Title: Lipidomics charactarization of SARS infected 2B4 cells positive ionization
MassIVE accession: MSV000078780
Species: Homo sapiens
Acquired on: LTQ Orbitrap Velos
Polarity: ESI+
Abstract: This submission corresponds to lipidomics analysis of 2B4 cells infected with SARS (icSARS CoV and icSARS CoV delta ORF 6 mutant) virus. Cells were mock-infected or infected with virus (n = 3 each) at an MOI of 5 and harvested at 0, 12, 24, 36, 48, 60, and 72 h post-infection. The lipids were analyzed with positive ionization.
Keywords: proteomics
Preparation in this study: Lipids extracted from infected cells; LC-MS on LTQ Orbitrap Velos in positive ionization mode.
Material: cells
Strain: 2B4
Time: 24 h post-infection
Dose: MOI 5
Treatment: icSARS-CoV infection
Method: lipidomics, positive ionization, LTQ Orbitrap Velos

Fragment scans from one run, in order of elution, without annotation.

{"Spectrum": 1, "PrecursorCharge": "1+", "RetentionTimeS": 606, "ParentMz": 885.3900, "productMz": [117.840,203.131,223.982,265.252,282.977,283.017,454.183,471.528,503.118,511.734,603.529,652.504,675.256,685.363,733.060,882.673,885.397], "ab": [4,5,4,6,4,100,10,4,5,4,15,5,4,5,5,5,6]}

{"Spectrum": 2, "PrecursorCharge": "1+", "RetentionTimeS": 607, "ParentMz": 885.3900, "productMz": [282.977,453.186,454.170,455.185,603.620,625.536,867.326,885.403], "ab": [26,66,100,64,11,58,10,15]}

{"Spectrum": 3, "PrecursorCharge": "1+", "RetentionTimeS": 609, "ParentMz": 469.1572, "productMz": [319.094,321.187,451.218], "ab": [100,9,21]}

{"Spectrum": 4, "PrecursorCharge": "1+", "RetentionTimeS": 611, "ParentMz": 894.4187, "productMz": [283.069,572.260,611.508,612.590,633.729,634.652,709.574,758.382,760.427,834.465,841.441,848.465,859.427,864.269,875.801,876.518,877.472,894.427], "ab": [10,9,18,19,12,11,13,9,22,8,11,9,54,8,10,55,46,100]}

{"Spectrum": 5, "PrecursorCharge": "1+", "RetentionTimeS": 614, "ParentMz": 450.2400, "productMz": [380.313,383.159,393.084,394.100,395.142,415.273,431.478,432.384,433.218,441.381], "ab": [4,19,6,17,4,9,6,36,100,4]}

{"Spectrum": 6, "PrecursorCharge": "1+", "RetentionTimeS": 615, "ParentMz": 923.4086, "productMz": [298.965,479.213,493.394,639.168,663.601,681.618,773.391,838.596,849.577,864.958,867.357,877.587,879.457,887.561,888.548,893.089,905.508,906.638], "ab": [9,9,11,8,98,8,38,8,13,10,18,14,18,12,10,8,100,17]}

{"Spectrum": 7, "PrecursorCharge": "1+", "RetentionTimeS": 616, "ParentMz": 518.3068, "productMz": [297.142,431.288,442.222,458.318,462.275,465.227,472.257,474.258,475.187,482.586,483.324,488.342,499.341,500.294,501.281,509.043], "ab": [8,5,6,4,5,10,10,4,4,6,68,5,8,51,100,5]}

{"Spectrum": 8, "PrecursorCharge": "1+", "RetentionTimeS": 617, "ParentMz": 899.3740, "productMz": [283.112,453.235,462.280,603.504,639.625,656.526,657.565,696.454,714.602,795.527,801.533,837.504,843.410,855.441,864.439,881.388,882.536,890.649], "ab": [8,29,8,8,55,7,12,8,18,8,10,11,14,13,18,100,52,13]}

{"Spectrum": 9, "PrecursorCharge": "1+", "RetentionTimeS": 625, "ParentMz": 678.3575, "productMz": [184.018,493.332,643.417,660.382,661.419], "ab": [7,16,5,16,100]}

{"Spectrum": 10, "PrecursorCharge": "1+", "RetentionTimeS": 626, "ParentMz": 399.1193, "productMz": [119.036,133.006,187.087,212.993,219.075,249.064,285.085,297.127,299.116,329.141,343.174,353.154,355.167,363.195,371.243,381.202,382.214,399.114], "ab": [39,11,9,12,5,30,16,20,33,14,5,10,5,12,5,96,13,100]}

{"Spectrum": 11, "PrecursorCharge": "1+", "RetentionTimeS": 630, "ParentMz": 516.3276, "productMz": [137.948,293.113,375.196,415.144,456.186,460.221,470.246,481.230,486.332,498.240,499.222], "ab": [7,6,16,10,5,5,7,24,14,40,100]}

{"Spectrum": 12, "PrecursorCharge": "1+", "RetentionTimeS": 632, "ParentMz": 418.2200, "productMz": [91.119,119.041,120.041,121.047,122.074,127.002,128.026,128.991,133.008,133.995,279.078,280.100,282.096,296.078,297.083,298.114,400.239], "ab": [4,96,100,34,4,8,5,4,4,6,7,9,4,8,24,22,11]}

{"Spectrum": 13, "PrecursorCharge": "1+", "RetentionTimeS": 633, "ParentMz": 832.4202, "productMz": [355.034,418.313,437.339,438.155,519.365,633.619,647.589,741.356,745.566,751.313,769.376,777.293,779.457,788.406,789.258,797.420,814.359,815.424], "ab": [23,8,18,24,11,12,100,9,45,13,13,10,8,10,10,59,81,73]}

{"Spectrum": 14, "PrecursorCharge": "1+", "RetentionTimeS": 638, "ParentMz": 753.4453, "productMz": [233.123,279.105,293.276,338.289,339.186,430.680,437.261,485.206,693.476,697.242,707.388,709.546,717.472,718.483,721.381,723.400,735.446,736.450], "ab": [24,20,44,5,100,4,24,5,71,6,7,6,5,15,6,8,32,84]}

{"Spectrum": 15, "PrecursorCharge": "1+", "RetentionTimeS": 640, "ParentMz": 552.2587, "productMz": [119.984,138.006,415.188,516.245,534.268,535.325,543.501], "ab": [15,47,10,12,100,19,11]}

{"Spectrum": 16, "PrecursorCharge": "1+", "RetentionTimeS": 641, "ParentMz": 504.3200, "productMz": [415.243,419.278,430.215,459.334,469.278,486.276,487.307], "ab": [23,5,6,12,32,21,100]}

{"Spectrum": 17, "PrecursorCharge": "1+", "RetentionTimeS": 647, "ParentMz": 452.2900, "productMz": [319.114,395.195,396.177,416.277,433.297,434.288,435.264], "ab": [5,7,4,5,6,39,100]}

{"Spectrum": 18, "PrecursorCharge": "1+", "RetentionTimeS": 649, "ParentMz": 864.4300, "productMz": [450.324,652.309,653.624,665.476,679.635,763.816,777.559,804.565,808.359,811.496,818.437,820.530,828.565,829.414,834.613,846.540,847.627], "ab": [5,5,33,7,36,7,4,5,7,6,6,7,5,22,5,35,100]}

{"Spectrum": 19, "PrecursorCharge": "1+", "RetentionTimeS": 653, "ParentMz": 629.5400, "productMz": [163.066,203.087,267.220,270.192,271.191,289.212,341.276,342.274,343.277,345.232,555.472,573.409,611.430,612.204,629.539], "ab": [4,5,7,5,10,8,100,78,37,32,5,5,14,43,51]}

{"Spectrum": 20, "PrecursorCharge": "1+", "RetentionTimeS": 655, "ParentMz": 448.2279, "productMz": [391.137,392.107,431.120,431.812], "ab": [4,19,100,6]}

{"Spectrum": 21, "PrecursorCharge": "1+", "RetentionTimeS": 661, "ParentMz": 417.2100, "productMz": [119.028,120.024,121.012,126.971,132.983,278.139,279.054,295.030,296.063,297.081], "ab": [100,70,20,8,4,5,7,5,18,27]}

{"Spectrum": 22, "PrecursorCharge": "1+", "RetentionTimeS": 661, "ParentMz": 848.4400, "productMz": [221.943,415.233,416.279,417.231,433.258,434.210,649.543,663.670,715.289,742.332,747.558,761.615,793.353,795.442,813.587,818.368,830.460,831.506], "ab": [19,25,46,34,36,26,36,42,16,12,100,12,25,13,20,19,42,16]}

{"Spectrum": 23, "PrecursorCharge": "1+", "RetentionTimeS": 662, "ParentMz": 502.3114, "productMz": [415.260,429.228,484.444,485.315], "ab": [13,10,14,100]}

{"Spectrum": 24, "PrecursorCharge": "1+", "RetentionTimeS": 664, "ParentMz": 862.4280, "productMz": [207.984,602.671,614.189,651.687,655.594,677.682,726.597,727.392,728.549,764.649,774.409,775.636,786.517,799.474,815.395,827.513,844.552,845.430], "ab": [10,13,8,18,9,100,8,10,13,24,8,16,8,21,7,48,63,18]}

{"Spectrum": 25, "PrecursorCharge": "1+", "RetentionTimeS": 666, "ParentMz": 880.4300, "productMz": [371.401,579.523,605.664,621.346,695.642,746.395,761.127,763.635,792.700,793.522,819.767,820.625,834.502,835.392,844.334,845.580,862.407,863.414], "ab": [9,18,8,9,26,13,8,8,9,82,8,23,19,11,17,33,100,93]}

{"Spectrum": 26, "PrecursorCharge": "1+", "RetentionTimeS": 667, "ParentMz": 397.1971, "productMz": [119.051,132.984,247.077,263.088,277.073,283.124,327.114], "ab": [100,4,4,16,5,12,6]}

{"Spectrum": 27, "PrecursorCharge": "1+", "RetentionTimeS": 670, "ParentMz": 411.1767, "productMz": [111.030,133.037,243.080,261.099,277.091,375.233,392.355,393.256,394.256], "ab": [10,100,30,33,7,5,7,25,4]}

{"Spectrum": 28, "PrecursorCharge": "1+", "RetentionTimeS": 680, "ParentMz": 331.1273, "productMz": [83.049,174.980,180.963,227.013,231.032,275.045,285.105,312.190,313.144], "ab": [7,56,5,7,36,100,4,5,26]}

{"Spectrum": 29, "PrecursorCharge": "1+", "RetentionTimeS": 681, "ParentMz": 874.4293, "productMz": [282.938,415.316,559.313,569.316,613.578,614.621,653.560,675.641,689.653,738.628,740.549,741.370,773.457,787.586,830.409,839.501,856.361,857.411], "ab": [20,10,26,25,11,43,10,12,85,20,20,84,20,21,19,45,77,100]}

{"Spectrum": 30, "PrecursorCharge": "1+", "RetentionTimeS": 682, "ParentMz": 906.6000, "productMz": [605.581,624.483,646.504,648.688,721.580,759.290,773.452,808.679,812.255,815.451,819.433,846.364,860.368,862.717,871.440,877.210,888.415,889.432], "ab": [100,18,22,18,25,16,24,19,24,16,21,25,26,22,19,44,100,99]}

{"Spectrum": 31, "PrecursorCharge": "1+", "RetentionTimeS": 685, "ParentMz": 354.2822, "productMz": [103.056,175.056,337.153], "ab": [100,80,49]}

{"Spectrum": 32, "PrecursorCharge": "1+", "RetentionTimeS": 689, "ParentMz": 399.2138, "productMz": [119.059,129.015,133.024,261.086,263.109,279.090,299.171,381.199], "ab": [100,9,5,20,12,35,7,19]}

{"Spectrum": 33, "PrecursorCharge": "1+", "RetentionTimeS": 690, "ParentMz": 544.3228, "productMz": [209.172,352.100,403.247,457.259,468.385,481.287,484.259,488.283,498.275,508.270,509.349,514.276,516.306,526.316,527.279,527.913,535.470,544.315], "ab": [12,7,18,16,8,7,10,9,11,8,30,19,8,100,96,10,14,37]}

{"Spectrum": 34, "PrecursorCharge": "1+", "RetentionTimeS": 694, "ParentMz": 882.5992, "productMz": [283.117,287.027,622.573,697.620,749.359,777.289,789.249,795.578,796.485,821.572,829.475,838.341,847.499,851.373,854.261,864.484,865.431,866.123], "ab": [12,9,54,19,15,11,9,100,11,10,17,10,36,9,9,78,69,11]}

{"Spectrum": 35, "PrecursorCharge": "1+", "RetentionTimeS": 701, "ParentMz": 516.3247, "productMz": [373.163,443.265,481.310,498.257,499.333,507.439], "ab": [13,37,5,12,100,4]}

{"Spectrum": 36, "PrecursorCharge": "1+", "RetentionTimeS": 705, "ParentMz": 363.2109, "productMz": [195.083,249.129,263.113,293.118,307.090,317.214,333.196,335.191,345.146], "ab": [6,19,17,60,44,19,100,14,26]}

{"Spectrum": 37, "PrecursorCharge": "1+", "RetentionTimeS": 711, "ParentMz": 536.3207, "productMz": [115.075,149.044,167.054,184.072,189.093,221.082,281.049,299.059,344.973,359.025,415.033,520.914], "ab": [100,21,5,8,5,4,30,47,10,7,17,34]}

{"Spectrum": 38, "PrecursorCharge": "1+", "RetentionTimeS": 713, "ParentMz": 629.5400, "productMz": [267.231,271.185,289.189,341.281,342.271,343.263,345.243,519.228,555.487,573.284,594.360,599.309,611.308,612.302], "ab": [5,10,7,100,27,13,23,14,4,5,21,5,9,12]}

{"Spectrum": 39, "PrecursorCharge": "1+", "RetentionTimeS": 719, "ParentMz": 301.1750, "productMz": [173.141,227.095,241.124,243.112,245.085,255.152,259.114,265.140,269.002,273.136,282.235,283.144,284.093], "ab": [5,5,9,4,13,37,7,7,9,13,6,100,5]}

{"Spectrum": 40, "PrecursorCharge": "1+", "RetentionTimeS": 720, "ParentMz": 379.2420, "productMz": [259.131,279.127,349.207,361.212], "ab": [4,100,8,30]}

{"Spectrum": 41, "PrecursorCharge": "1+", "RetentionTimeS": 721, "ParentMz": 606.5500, "productMz": [247.203,248.193,249.222,265.230,266.221,267.219,268.235,321.279,322.280,341.331,531.515,532.524,541.482,571.331,576.114,588.446,589.360,597.564], "ab": [17,10,8,100,44,43,19,17,11,9,13,16,13,20,10,21,33,75]}

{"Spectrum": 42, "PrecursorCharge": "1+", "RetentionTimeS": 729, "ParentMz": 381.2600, "productMz": [185.022,255.091,261.130,279.097,280.118,281.096,307.109,311.160,321.206,325.104,335.197,339.164,345.219,346.226,349.203,353.152,363.205,364.178], "ab": [73,6,6,10,20,8,8,6,13,17,21,5,15,6,9,10,100,32]}

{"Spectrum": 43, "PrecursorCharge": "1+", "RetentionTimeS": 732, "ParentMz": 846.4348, "productMz": [531.271,562.309,563.625,564.420,605.558,647.594,660.516,661.624,731.487,783.505,793.461,800.432,801.427,810.514,811.495,828.322,829.347,846.431], "ab": [6,7,6,7,8,7,7,100,5,7,7,6,6,6,22,30,33,25]}

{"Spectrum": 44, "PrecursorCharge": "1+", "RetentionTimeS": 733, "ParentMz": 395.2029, "productMz": [155.045,225.076,245.090,261.089,321.184,349.303,377.210,395.200], "ab": [19,100,5,5,8,5,17,6]}

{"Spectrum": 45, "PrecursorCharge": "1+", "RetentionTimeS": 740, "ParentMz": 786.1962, "productMz": [149.022,184.072,185.076,193.048,207.996,769.170], "ab": [7,100,6,65,6,13]}

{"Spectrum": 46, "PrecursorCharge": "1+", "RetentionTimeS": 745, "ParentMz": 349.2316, "productMz": [249.110,279.127,319.211,321.222,331.202], "ab": [63,100,5,6,18]}

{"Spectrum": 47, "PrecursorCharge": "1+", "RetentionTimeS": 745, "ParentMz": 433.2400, "productMz": [98.984,119.085,135.079,165.065,173.079,177.090,191.105,192.108,210.948,221.149,253.131,259.168,266.180,299.137,359.217], "ab": [33,100,5,10,7,5,39,33,6,6,13,5,6,7,6]}

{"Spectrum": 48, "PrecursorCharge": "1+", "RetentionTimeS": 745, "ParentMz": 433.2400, "productMz": [119.023,253.159,283.050,320.947,322.897,359.194,377.112,387.088,397.209,398.225,415.194,416.205], "ab": [9,4,8,11,7,7,6,5,5,35,31,100]}

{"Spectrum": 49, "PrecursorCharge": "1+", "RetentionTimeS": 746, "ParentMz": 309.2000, "productMz": [115.038,121.100,161.095,165.053,175.109,179.105,193.121,203.105,221.115,253.141], "ab": [37,5,4,12,4,7,9,7,100,34]}

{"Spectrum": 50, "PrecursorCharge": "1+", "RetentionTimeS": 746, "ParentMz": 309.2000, "productMz": [115.054,221.072,253.104,263.174,277.090,291.183], "ab": [6,53,100,10,42,16]}

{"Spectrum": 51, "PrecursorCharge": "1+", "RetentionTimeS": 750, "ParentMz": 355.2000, "productMz": [179.066,215.043,221.149,249.144,285.121,291.227,319.222,355.198], "ab": [4,8,43,48,7,5,100,19]}

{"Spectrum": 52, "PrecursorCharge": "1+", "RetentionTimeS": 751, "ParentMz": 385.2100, "productMz": [179.066,221.149,249.144,261.144,279.154,285.120,331.222,349.232,385.208], "ab": [8,16,67,8,26,36,10,100,10]}

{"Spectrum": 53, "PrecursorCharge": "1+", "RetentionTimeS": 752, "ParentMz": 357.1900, "productMz": [179.066,217.040,221.149,249.144,287.118,291.227,319.222,320.225,321.228], "ab": [4,8,46,49,7,4,100,10,6]}

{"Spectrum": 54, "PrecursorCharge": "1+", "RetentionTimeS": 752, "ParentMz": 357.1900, "productMz": [287.101,319.217,320.179,321.194], "ab": [13,100,27,8]}

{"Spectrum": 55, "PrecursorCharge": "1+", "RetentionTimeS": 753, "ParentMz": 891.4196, "productMz": [631.601,705.603,706.713,755.613,759.803,790.539,797.719,828.419,831.564,835.511,838.529,845.459,847.360,855.357,856.428,861.531,873.364,874.524], "ab": [18,9,42,41,13,13,13,10,50,10,11,24,16,18,87,15,100,69]}

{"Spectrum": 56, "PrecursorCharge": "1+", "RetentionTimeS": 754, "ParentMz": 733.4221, "productMz": [183.995,184.954,221.085,222.109,249.063,250.143,319.168,320.162,549.505,699.446,716.280,717.347], "ab": [75,10,26,9,17,7,100,75,8,8,16,20]}

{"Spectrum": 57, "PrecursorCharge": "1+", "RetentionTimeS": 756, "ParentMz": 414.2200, "productMz": [133.087,263.115,279.056,280.068,396.185,397.186], "ab": [6,24,17,31,30,100]}

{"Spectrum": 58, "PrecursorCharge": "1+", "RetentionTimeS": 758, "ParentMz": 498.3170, "productMz": [228.117,272.017,273.040,357.290,363.205,377.183,378.182,421.155,422.168,435.290,442.283,452.237,461.109,462.209,463.234,480.275,481.283,489.665], "ab": [8,11,8,22,9,8,15,51,58,7,17,25,9,22,21,100,64,13]}

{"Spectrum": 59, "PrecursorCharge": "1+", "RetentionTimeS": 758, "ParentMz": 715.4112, "productMz": [126.881,133.063,135.080,151.816,164.120,173.094,176.039,179.064,184.071,221.149,235.975,249.143,319.221,326.087,333.058,598.395,700.238], "ab": [5,7,8,6,6,5,5,6,12,100,5,84,34,5,5,4,4]}

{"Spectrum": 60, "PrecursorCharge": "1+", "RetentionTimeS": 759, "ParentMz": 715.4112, "productMz": [221.179,249.079,319.180,680.318,697.351,698.338], "ab": [19,11,100,8,11,37]}
